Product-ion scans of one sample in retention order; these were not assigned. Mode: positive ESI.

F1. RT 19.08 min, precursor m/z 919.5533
<peaks>
413.216 = 14
420.214 = 16
716.484 = 32
717.487 = 15
761.429 = 89
762.429 = 38
777.422 = 100
778.426 = 42
779.425 = 16
</peaks>

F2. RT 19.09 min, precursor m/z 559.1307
<peaks>
557.350 = 3
559.131 = 100
</peaks>

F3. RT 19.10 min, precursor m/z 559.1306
<peaks>
557.362 = 3
559.131 = 100
</peaks>

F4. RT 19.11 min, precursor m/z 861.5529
<peaks>
861.553 = 100
</peaks>

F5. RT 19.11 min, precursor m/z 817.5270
<peaks>
182.058 = 3
198.975 = 6
240.100 = 5
577.516 = 3
589.480 = 7
590.484 = 3
817.527 = 100
</peaks>

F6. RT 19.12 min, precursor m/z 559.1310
<peaks>
307.265 = 2
557.347 = 2
559.131 = 100
</peaks>

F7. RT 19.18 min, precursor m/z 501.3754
<peaks>
500.312 = 17
500.814 = 10
501.318 = 3
501.376 = 100
</peaks>

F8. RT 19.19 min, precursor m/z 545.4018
<peaks>
544.340 = 20
544.842 = 16
545.344 = 5
545.402 = 100
</peaks>

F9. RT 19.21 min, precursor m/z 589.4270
<peaks>
509.280 = 5
517.282 = 6
589.428 = 100
</peaks>

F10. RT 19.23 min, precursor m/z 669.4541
<peaks>
138.022 = 40
156.032 = 100
376.252 = 59
377.255 = 4
394.262 = 31
434.293 = 22
669.453 = 39
</peaks>

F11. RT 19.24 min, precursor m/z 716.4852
<peaks>
420.215 = 16
421.218 = 3
714.484 = 6
716.486 = 100
</peaks>

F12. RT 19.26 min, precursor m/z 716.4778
<peaks>
420.215 = 18
421.218 = 4
655.435 = 2
714.480 = 4
716.485 = 100
</peaks>

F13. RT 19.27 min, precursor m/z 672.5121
<peaks>
95.085 = 4
138.022 = 41
139.024 = 2
140.018 = 2
156.032 = 100
157.035 = 4
158.029 = 5
376.251 = 48
377.255 = 10
378.250 = 2
394.262 = 29
395.264 = 5
434.293 = 14
435.295 = 3
669.908 = 2
670.453 = 2
</peaks>

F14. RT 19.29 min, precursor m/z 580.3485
<peaks>
327.289 = 4
580.349 = 100
</peaks>

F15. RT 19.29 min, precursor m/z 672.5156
<peaks>
71.085 = 3
95.086 = 3
138.022 = 41
156.032 = 100
157.035 = 3
158.028 = 4
376.251 = 56
377.254 = 11
378.251 = 3
394.262 = 30
395.264 = 6
434.292 = 16
435.295 = 4
</peaks>

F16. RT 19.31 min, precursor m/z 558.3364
<peaks>
558.336 = 100
</peaks>

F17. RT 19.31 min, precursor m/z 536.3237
<peaks>
307.262 = 3
536.322 = 100
</peaks>

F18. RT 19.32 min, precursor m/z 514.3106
<peaks>
513.336 = 4
514.310 = 100
</peaks>

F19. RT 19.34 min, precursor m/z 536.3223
<peaks>
536.322 = 100
</peaks>

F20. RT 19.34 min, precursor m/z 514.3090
<peaks>
513.340 = 3
514.310 = 100
</peaks>

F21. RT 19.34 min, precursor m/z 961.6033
<peaks>
959.623 = 9
961.604 = 100
</peaks>

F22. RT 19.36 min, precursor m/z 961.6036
<peaks>
959.622 = 5
961.604 = 100
</peaks>

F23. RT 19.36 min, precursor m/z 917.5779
<peaks>
420.214 = 3
716.485 = 7
915.597 = 13
917.576 = 100
</peaks>

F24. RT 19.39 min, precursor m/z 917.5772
<peaks>
716.482 = 5
915.599 = 4
917.577 = 100
</peaks>

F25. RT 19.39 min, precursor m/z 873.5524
<peaks>
871.573 = 11
873.551 = 100
</peaks>

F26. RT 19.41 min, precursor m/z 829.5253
<peaks>
827.545 = 9
829.525 = 100
</peaks>

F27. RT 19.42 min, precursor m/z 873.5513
<peaks>
871.572 = 9
873.551 = 100
</peaks>

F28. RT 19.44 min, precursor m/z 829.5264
<peaks>
827.548 = 8
829.526 = 100
</peaks>

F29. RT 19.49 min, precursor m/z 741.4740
<peaks>
603.534 = 8
741.473 = 100
</peaks>

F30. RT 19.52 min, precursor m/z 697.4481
<peaks>
178.014 = 10
398.233 = 6
399.235 = 9
416.244 = 7
417.248 = 12
438.265 = 6
439.268 = 4
695.503 = 7
697.447 = 100
</peaks>

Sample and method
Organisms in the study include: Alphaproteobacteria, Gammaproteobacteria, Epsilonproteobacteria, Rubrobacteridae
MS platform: maXis
Study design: Sixty difficult-to-grow marine and terrestrial bacterial strains from four phyla were cultivated and their intracellular metabolomes profiled by LC-MS/MS. The aim was to compare metabolic potential across strains and phyla and pre-select promising producers of novel natural products. The design has one extract per strain and no treatment groups.
Material: bacterial cells
Extract: acetone extract of biomass
Method: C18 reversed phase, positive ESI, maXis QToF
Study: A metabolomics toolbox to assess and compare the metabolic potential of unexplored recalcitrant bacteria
